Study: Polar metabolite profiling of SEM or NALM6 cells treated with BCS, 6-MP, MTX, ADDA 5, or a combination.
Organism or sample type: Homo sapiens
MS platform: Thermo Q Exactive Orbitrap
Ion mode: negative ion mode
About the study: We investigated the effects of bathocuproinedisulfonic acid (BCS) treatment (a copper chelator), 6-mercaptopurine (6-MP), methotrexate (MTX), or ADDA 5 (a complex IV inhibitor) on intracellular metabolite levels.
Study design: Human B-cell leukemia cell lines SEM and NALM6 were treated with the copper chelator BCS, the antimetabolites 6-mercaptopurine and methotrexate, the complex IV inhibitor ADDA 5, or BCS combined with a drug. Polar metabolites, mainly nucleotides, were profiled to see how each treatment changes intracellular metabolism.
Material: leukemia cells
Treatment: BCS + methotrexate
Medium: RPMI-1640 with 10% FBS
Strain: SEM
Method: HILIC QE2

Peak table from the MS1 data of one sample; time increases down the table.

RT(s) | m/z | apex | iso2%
335 | 309.993 | 1.9e6 | -
335 | 227.011 | 1.6e6 | -
335 | 289.983 | 1.4e6 | -
337 | 255.237 | 6.4e5 | -
337 | 310.986 | 1.0e6 | -
338 | 76.748 | 2.2e6 | -
338 | 139.031 | 2.1e6 | -
338 | 306.957 | 1.7e6 | -
338 | 259.871 | 1.5e6 | -
338 | 263.992 | 1.4e6 | -
340 | 259.963 | 1.9e6 | -
340 | 259.095 | 1.5e6 | -
340 | 257.935 | 1.3e6 | -
341 | 233.977 | 2.0e6 | -
341 | 260.094 | 1.3e6 | -
344 | 303.984 | 8.0e5 | -
344 | 288.975 | 1.7e6 | -
346 | 164.019 | 2.1e6 | -
346 | 244.007 | 1.6e6 | -
348 | 88.107 | 2.1e6 | -
348 | 307.132 | 1.9e6 | -
348 | 80.980 | 1.3e6 | -
350 | 233.977 | 2.0e6 | -
350 | 261.990 | 1.8e6 | -
350 | 140.052 | 1.7e6 | -
351 | 257.951 | 2.0e6 | -
351 | 176.985 | 1.7e6 | -
351 | 229.999 | 1.7e6 | -
351 | 139.031 | 1.5e6 | -
351 | 257.943 | 1.3e6 | -
353 | 306.840 | 1.6e6 | -
353 | 205.983 | 1.6e6 | -
353 | 309.993 | 1.5e6 | -
353 | 259.094 | 1.4e6 | -
353 | 259.870 | 1.1e6 | -
353 | 167.989 | 1.1e6 | -
353 | 230.977 | 1.1e6 | -
354 | 396.177 | 6.5e5 | -
354 | 261.224 | 4.8e5 | -
354 | 306.971 | 2.2e6 | -
354 | 339.083 | 1.6e6 | -
354 | 333.042 | 1.4e6 | -
354 | 416.947 | 8.4e5 | -
354 | 244.007 | 6.1e5 | -
355 | 436.046 | 1.3e6 | -
356 | 259.046 | 7.2e5 | -
357 | 594.979 | 2.0e6 | -
357 | 80.965 | 2.0e6 | -
357 | 126.987 | 1.8e6 | -
357 | 108.004 | 1.5e6 | -
357 | 94.981 | 1.5e6 | -
357 | 261.062 | 5.7e5 | -
357 | 242.177 | 4.4e5 | -
359 | 274.000 | 1.8e6 | -
359 | 123.016 | 1.6e6 | -
359 | 257.959 | 1.3e6 | -
359 | 286.920 | 5.6e5 | -
359 | 260.001 | 4.6e5 | -
360 | 261.974 | 1.5e6 | -
360 | 183.988 | 1.4e6 | -
360 | 139.999 | 1.4e6 | -
360 | 310.986 | 5.1e5 | -
360 | 82.996 | 4.9e5 | -
360 | 261.989 | 4.8e5 | -
360 | 230.996 | 4.0e5 | -
360 | 294.993 | 3.9e5 | -
360 | 350.992 | 3.8e5 | -
360 | 364.062 | 3.6e5 | -
361 | 246.006 | 9.6e5 | -
362 | 182.996 | 1.7e6 | -
362 | 183.000 | 1.7e6 | -
362 | 213.983 | 6.1e5 | -
362 | 378.970 | 5.9e5 | -
362 | 277.944 | 5.6e5 | -
363 | 595.982 | 4.6e5 | -
363 | 139.007 | 2.2e6 | -
363 | 258.094 | 1.3e6 | -
363 | 165.998 | 8.9e5 | -
363 | 152.986 | 6.8e5 | -
363 | 87.996 | 6.7e5 | -
363 | 258.024 | 5.8e5 | -
363 | 337.013 | 5.3e5 | -
363 | 309.993 | 4.2e5 | -
364 | 379.978 | 1.6e6 | -
364 | 106.997 | 2.0e6 | -
364 | 587.996 | 8.5e5 | -
364 | 588.989 | 5.5e5 | -
366 | 170.021 | 5.9e5 | -
366 | 381.989 | 5.0e5 | -
366 | 288.975 | 2.4e5 | -
367 | 153.994 | 1.3e6 | -
367 | 394.923 | 7.6e5 | -
367 | 212.057 | 5.0e5 | -
367 | 123.010 | 4.6e5 | -
367 | 164.019 | 4.0e5 | -
367 | 288.917 | 3.3e5 | -
367 | 275.005 | 2.9e5 | -
367 | 259.963 | 2.3e5 | -
369 | 150.003 | 3.1e5 | -
370 | 203.083 | 8.9e5 | -
370 | 368.010 | 7.5e5 | -
370 | 75.009 | 3.2e5 | -
370 | 257.955 | 2.7e5 | -
371 | 277.944 | 2.2e6 | -
371 | 426.938 | 1.9e6 | -
371 | 245.972 | 1.7e6 | -
371 | 625.951 | 1.2e6 | -
371 | 258.977 | 7.5e5 | -
371 | 408.047 | 7.4e5 | -
371 | 363.038 | 5.0e5 | -
371 | 425.004 | 4.4e5 | -
371 | 437.049 | 3.3e5 | -
371 | 406.992 | 2.3e5 | -
372 | 213.982 | 4.2e5 | -
372 | 339.084 | 2.2e5 | -
373 | 229.083 | 4.2e5 | -
373 | 813.925 | 7.7e5 | -
373 | 214.010 | 5.4e5 | -
373 | 167.989 | 2.9e5 | -
373 | 86.033 | 2.7e5 | -
373 | 147.016 | 2.4e5 | -
373 | 284.268 | 2.3e5 | -
375 | 71.014 | 1.8e6 | -
375 | 390.037 | 1.7e6 | -
375 | 395.176 | 1.5e6 | -
375 | 175.026 | 1.4e6 | -
375 | 776.962 | 1.1e6 | -
375 | 208.987 | 8.4e5 | -
375 | 115.005 | 7.5e5 | -
375 | 112.014 | 6.5e5 | -
375 | 273.005 | 6.1e5 | -
375 | 373.022 | 5.9e5 | -
375 | 228.994 | 4.4e5 | -
375 | 166.055 | 3.9e5 | -
375 | 259.970 | 3.8e5 | -
375 | 156.002 | 3.8e5 | -
375 | 148.045 | 3.5e5 | -
375 | 460.901 | 2.7e5 | -
375 | 288.974 | 2.7e5 | -
375 | 171.029 | 2.5e5 | -
375 | 337.042 | 2.2e5 | -
376 | 365.036 | 8.5e5 | -
376 | 127.005 | 5.4e5 | -
376 | 154.016 | 4.9e5 | -
376 | 382.982 | 3.2e5 | -
376 | 458.903 | 2.7e5 | -
377 | 394.752 | 9.3e5 | -
377 | 289.982 | 2.1e5 | -
377 | 383.047 | 1.3e6 | -
377 | 364.052 | 7.4e5 | -
377 | 135.946 | 5.1e5 | -
377 | 199.019 | 2.9e5 | -
377 | 457.055 | 2.6e5 | -
377 | 275.041 | 2.5e5 | -
377 | 230.995 | 2.4e5 | -
379 | 812.923 | 1.8e6 | -
379 | 87.009 | 1.8e6 | -
379 | 165.042 | 1.3e6 | -
379 | 395.170 | 9.5e5 | -
379 | 124.989 | 8.7e5 | -
379 | 761.970 | 5.5e5 | -
379 | 154.997 | 5.0e5 | -
379 | 321.001 | 4.0e5 | -
379 | 117.021 | 3.9e5 | -
379 | 229.977 | 3.6e5 | -
379 | 84.332 | 3.6e5 | -
379 | 288.917 | 2.5e5 | -
379 | 145.004 | 2.5e5 | -
379 | 248.002 | 2.3e5 | -
379 | 584.977 | 2.2e5 | -
379 | 258.999 | 1.7e5 | -
379 | 305.052 | 1.7e5 | -
380 | 428.933 | 1.6e5 | -
380 | 226.997 | 1.5e6 | -
380 | 154.059 | 7.0e5 | -
380 | 258.977 | 5.8e5 | -
380 | 154.005 | 3.5e5 | -
380 | 163.026 | 3.5e5 | -
380 | 605.003 | 2.0e5 | -
382 | 174.013 | 7.4e5 | -
382 | 191.040 | 3.8e5 | -
382 | 271.035 | 2.5e5 | -
382 | 201.089 | 1.7e5 | -
383 | 108.005 | 6.6e5 | -
383 | 199.023 | 5.4e5 | -
383 | 306.971 | 3.3e5 | -
383 | 337.042 | 2.8e5 | -
383 | 146.019 | 1.9e5 | -
384 | 537.009 | 8.9e5 | -
384 | 394.763 | 6.2e5 | -
385 | 152.986 | 4.7e5 | -
385 | 234.034 | 4.2e5 | -
385 | 213.982 | 3.7e5 | -
385 | 84.332 | 3.6e5 | -
385 | 154.982 | 3.4e5 | -
385 | 171.016 | 3.1e5 | -
385 | 608.976 | 2.6e5 | -
385 | 150.003 | 2.1e5 | -
386 | 556.024 | 5.8e5 | -
386 | 352.016 | 4.3e5 | -
386 | 98.025 | 3.5e5 | -
386 | 229.977 | 2.8e5 | -
386 | 219.016 | 2.1e5 | -
386 | 275.996 | 1.8e5 | -
386 | 232.008 | 1.8e5 | -
386 | 153.947 | 1.8e5 | -
386 | 154.049 | 1.7e5 | -
386 | 580.999 | 1.4e5 | -
386 | 273.062 | 1.4e5 | -
388 | 395.015 | 3.1e5 | -
388 | 87.996 | 2.8e5 | -
388 | 295.885 | 2.0e5 | -
388 | 777.965 | 2.0e5 | -
388 | 407.028 | 1.7e5 | -
388 | 288.975 | 1.5e5 | -
388 | 426.954 | 1.5e5 | -
389 | 760.968 | 1.9e6 | -
389 | 394.759 | 6.6e5 | -
389 | 260.987 | 5.2e5 | -
389 | 814.921 | 4.3e5 | -
389 | 197.997 | 2.5e5 | -
389 | 229.083 | 2.0e5 | -
389 | 156.997 | 1.8e5 | -
389 | 230.067 | 1.7e5 | -
391 | 84.333 | 4.6e5 | -
391 | 157.124 | 4.3e5 | -
391 | 257.872 | 2.2e5 | -
391 | 258.093 | 1.8e5 | -
391 | 307.131 | 1.7e5 | -
391 | 244.008 | 1.4e5 | -
392 | 123.010 | 3.7e5 | -
392 | 219.176 | 2.1e5 | -
392 | 201.002 | 1.9e5 | -
392 | 204.013 | 1.7e5 | -
392 | 84.444 | 1.4e5 | -
393 | 261.010 | 5.6e5 | -
393 | 144.031 | 2.3e5 | -
393 | 557.020 | 2.0e5 | -
393 | 142.016 | 1.8e5 | -
393 | 306.962 | 1.5e5 | -
393 | 349.015 | 1.5e5 | -
395 | 316.040 | 5.2e5 | -
395 | 395.168 | 3.9e5 | -
395 | 247.011 | 3.6e5 | -
395 | 319.003 | 3.4e5 | -
395 | 166.055 | 2.3e5 | -
395 | 123.996 | 1.4e5 | -
396 | 87.009 | 1.1e6 | -
396 | 277.018 | 4.8e5 | -
396 | 143.109 | 3.7e5 | -
396 | 154.964 | 3.3e5 | -
396 | 153.994 | 2.8e5 | -
396 | 199.171 | 2.6e5 | -
396 | 233.155 | 2.0e5 | -
396 | 188.027 | 1.7e5 | -
396 | 297.883 | 1.4e5 | -
398 | 219.016 | 2.0e5 | -
398 | 117.036 | 1.7e5 | -
398 | 798.943 | 1.6e5 | -
398 | 162.003 | 1.6e5 | -
399 | 563.007 | 1.5e5 | -
399 | 246.018 | 7.0e5 | -
399 | 172.027 | 2.7e5 | -
399 | 154.997 | 2.3e5 | -
399 | 203.018 | 2.0e5 | -
399 | 229.083 | 1.3e5 | -
401 | 277.009 | 1.8e6 | -
401 | 187.023 | 1.3e6 | -
401 | 226.019 | 1.9e5 | -
402 | 394.764 | 2.9e5 | -
402 | 218.029 | 1.8e5 | -
402 | 122.002 | 1.7e5 | -
404 | 336.020 | 6.7e5 | -
404 | 729.997 | 2.7e5 | -
404 | 275.028 | 2.4e5 | -
404 | 348.996 | 1.5e5 | -
405 | 246.024 | 6.8e5 | -
405 | 216.031 | 2.5e5 | -
405 | 744.988 | 2.2e5 | -
405 | 80.780 | 1.7e5 | -
405 | 199.019 | 1.5e5 | -
407 | 728.996 | 6.1e5 | -
407 | 257.995 | 1.5e5 | -
407 | 395.015 | 1.4e5 | -
408 | 780.951 | 6.6e5 | -
408 | 101.061 | 1.6e5 | -
408 | 762.970 | 1.5e5 | -
410 | 108.005 | 3.0e5 | -
410 | 275.028 | 2.5e5 | -
410 | 154.005 | 1.7e5 | -
410 | 275.001 | 1.6e5 | -
411 | 106.997 | 2.7e5 | -
411 | 748.980 | 1.8e5 | -
411 | 154.997 | 1.6e5 | -
412 | 553.004 | 3.2e5 | -
415 | 80.780 | 1.4e5 | -
417 | 802.933 | 1.7e5 | -
417 | 332.063 | 1.5e5 | -
417 | 295.885 | 1.5e5 | -
418 | 87.009 | 1.2e6 | -
418 | 276.072 | 2.7e5 | -
418 | 275.029 | 1.6e5 | -
420 | 384.975 | 4.2e5 | -
423 | 99.009 | 1.4e6 | -
423 | 87.009 | 1.3e6 | -
424 | 75.009 | 9.2e5 | -
424 | 318.064 | 1.9e5 | -
424 | 159.016 | 1.6e5 | -
426 | 228.994 | 2.4e5 | -
426 | 156.014 | 1.5e5 | -
427 | 229.987 | 2.2e6 | 12
427 | 116.073 | 1.1e6 | -
427 | 332.063 | 1.0e6 | -
427 | 350.976 | 7.2e5 | -
427 | 303.975 | 4.5e5 | -
427 | 275.980 | 4.2e5 | -
427 | 277.990 | 3.6e5 | -
427 | 261.980 | 3.5e5 | -
427 | 278.983 | 3.2e5 | -
427 | 398.968 | 3.0e5 | -
427 | 395.167 | 2.4e5 | -
427 | 232.974 | 2.0e5 | -
427 | 395.014 | 1.5e5 | -
427 | 233.982 | 1.4e5 | -
429 | 122.087 | 1.2e6 | -
429 | 136.042 | 1.4e5 | -
430 | 355.052 | 2.1e6 | 5
430 | 337.042 | 7.4e5 | -
430 | 201.026 | 6.5e5 | -
430 | 290.069 | 1.7e5 | -
430 | 366.040 | 1.7e5 | -
432 | 122.992 | 2.2e6 | -
432 | 273.976 | 1.3e6 | -
432 | 275.979 | 1.2e6 | -
432 | 303.974 | 9.1e5 | -
432 | 332.062 | 7.5e5 | -
432 | 261.981 | 5.7e5 | -
432 | 394.759 | 5.6e5 | -
432 | 395.177 | 4.3e5 | -
432 | 185.970 | 3.8e5 | -
432 | 330.046 | 3.4e5 | -
432 | 168.985 | 3.1e5 | -
432 | 115.061 | 3.0e5 | -
432 | 193.008 | 2.8e5 | -
432 | 352.971 | 2.6e5 | -
432 | 408.059 | 2.1e5 | -
432 | 141.018 | 1.5e5 | -
433 | 363.038 | 1.6e6 | 73
433 | 382.965 | 1.6e6 | -
433 | 362.042 | 3.7e5 | -
433 | 335.043 | 3.1e5 | -
433 | 381.049 | 1.7e5 | -
435 | 213.089 | 5.9e5 | -
435 | 571.016 | 2.6e5 | -
435 | 348.030 | 2.4e5 | -
435 | 171.079 | 1.5e5 | -
435 | 579.001 | 1.4e5 | -
436 | 453.044 | 2.6e5 | -
436 | 285.073 | 2.1e5 | -
436 | 247.027 | 9.6e5 | -
436 | 120.071 | 8.8e5 | -
436 | 269.078 | 4.9e5 | -
436 | 203.038 | 4.0e5 | -
436 | 380.056 | 3.7e5 | -
436 | 152.084 | 2.9e5 | -
436 | 169.015 | 2.7e5 | -
436 | 134.051 | 2.6e5 | -
436 | 393.049 | 2.5e5 | -
436 | 124.042 | 2.5e5 | -
436 | 203.057 | 2.4e5 | -
436 | 413.067 | 2.3e5 | -
436 | 246.030 | 2.2e5 | -
436 | 364.806 | 2.0e5 | -
436 | 173.002 | 1.9e5 | -
436 | 197.058 | 1.8e5 | -
436 | 254.016 | 1.8e5 | -
436 | 224.068 | 1.7e5 | -
436 | 486.087 | 1.6e5 | -
436 | 325.068 | 1.5e5 | -
436 | 730.991 | 1.4e5 | -
436 | 234.034 | 1.4e5 | -
437 | 311.052 | 3.0e5 | -
437 | 557.019 | 2.3e5 | -
437 | 571.061 | 1.7e5 | -
437 | 507.018 | 1.4e5 | -
437 | 151.053 | 1.7e6 | -
437 | 146.047 | 1.6e6 | -
437 | 159.012 | 1.5e6 | -
437 | 274.057 | 1.4e6 | -
437 | 452.041 | 1.2e6 | -
437 | 207.052 | 1.1e6 | -
437 | 275.041 | 1.1e6 | -
437 | 291.008 | 1.1e6 | -
437 | 109.042 | 7.5e5 | -
437 | 169.063 | 6.8e5 | -
437 | 378.988 | 6.6e5 | -
437 | 121.042 | 6.6e5 | -
437 | 203.021 | 6.5e5 | -
437 | 155.047 | 6.2e5 | -
437 | 332.062 | 5.8e5 | -
